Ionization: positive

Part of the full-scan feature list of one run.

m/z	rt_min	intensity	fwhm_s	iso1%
607.603	14.98	1.9e1	3	-
285.916	14.98	1.1e1	4	-
145.959	14.98	4.3e1	5	-
618.592	14.98	3.2e1	5	-
540.546	14.98	3.1e1	6	-
512.518	14.98	2.4e1	10	-
270.093	14.98	2.2e1	2	-
244.885	14.98	2.2e1	7	-
648.651	14.98	2.1e1	8	-
647.434	14.98	1.8e1	9	-
185.987	14.98	1.6e1	9	-
484.488	14.98	1.5e1	5	-
577.554	14.98	1.3e1	3	-
620.609	14.99	2.6e1	18	-
638.651	14.99	1.8e1	6	-
588.535	14.99	1.8e1	4	-
523.497	14.99	1.4e1	5	-
595.595	14.99	1.4e1	4	-
642.468	14.99	1.2e1	3	-
928.249	14.99	9.1e0	5	-
603.564	14.99	9.1e0	3	-
650.655	15.00	2.1e1	5	-
674.650	15.00	1.9e1	7	-
686.629	15.00	1.9e1	4	-
779.503	15.00	1.8e1	4	-
645.619	15.00	1.1e1	3	-
500.526	15.00	1.1e1	4	-
592.576	15.01	3.2e1	14	48
534.495	15.01	2.8e1	8	-
100.959	15.01	2.6e1	8	-
256.913	15.01	2.4e1	3	-
646.630	15.01	1.9e1	3	-
113.960	15.01	1.8e1	5	-
641.118	15.01	1.2e1	10	-
124.965	15.01	1.1e1	8	-
606.592	15.02	3.1e1	17	-
636.642	15.02	2.8e1	7	-
521.490	15.02	1.4e1	6	-
111.632	15.02	1.3e1	5	-
215.892	15.02	1.1e1	4	-
541.195	15.03	3.9e1	3	-
142.990	15.03	3.9e1	15	-
660.632	15.03	2.4e1	8	-
147.954	15.03	1.5e1	3	-
508.269	15.04	2.7e1	7	-
554.572	15.04	2.5e1	4	-
532.483	15.04	2.3e1	5	-
492.449	15.04	2.1e1	5	-
639.150	15.04	1.5e1	4	-
927.240	15.04	1.4e1	7	-
580.576	15.04	3.7e1	13	-
596.596	15.04	2.3e1	4	-
102.509	15.04	1.1e1	5	-
245.878	15.05	3.9e1	4	-
522.498	15.05	3.1e1	5	-
662.662	15.05	3.1e1	5	-
586.545	15.05	2.4e1	6	-
558.502	15.05	1.7e1	9	-
565.555	15.05	1.6e1	6	-
612.640	15.05	1.5e1	4	-
591.565	15.05	1.5e1	3	-
478.436	15.05	1.4e1	7	-
533.498	15.05	1.2e1	6	-
604.402	15.05	1.1e1	3	-
530.467	15.05	1.0e1	4	-
508.484	15.06	3.9e1	8	47
588.548	15.06	2.5e1	6	-
156.993	15.06	2.2e1	4	-
602.553	15.06	2.2e1	7	-
625.649	15.06	1.6e1	3	-
527.531	15.06	1.5e1	9	-
663.648	15.06	1.4e1	5	-
584.620	15.06	1.3e1	4	-
665.664	15.06	1.2e1	6	-
633.621	15.06	1.1e1	10	-
245.882	15.07	4.6e1	14	-
223.988	15.07	4.3e1	45	-
554.564	15.07	2.2e1	4	-
158.970	15.07	2.1e1	4	-
664.670	15.07	2.0e1	9	-
504.443	15.07	1.3e1	6	-
101.507	15.08	4.6e1	39	-
578.566	15.08	3.5e1	16	-
117.959	15.08	2.5e1	7	-
112.964	15.08	1.4e1	6	-
207.020	15.08	1.4e1	5	-
273.165	15.08	1.1e1	5	-
247.877	15.08	1.0e1	5	-
673.644	15.08	9.1e0	3	-
182.967	15.09	5.0e1	4	-
608.609	15.09	3.5e1	4	-
465.261	15.09	2.5e1	4	-
453.785	15.09	2.4e1	3	-
244.889	15.09	1.9e1	4	-
507.473	15.09	1.5e1	10	-
691.451	15.09	1.2e1	6	-
442.446	15.09	1.0e1	3	-
566.565	15.09	4.7e1	16	-
510.499	15.09	4.6e1	3	-
559.378	15.09	3.1e1	5	-
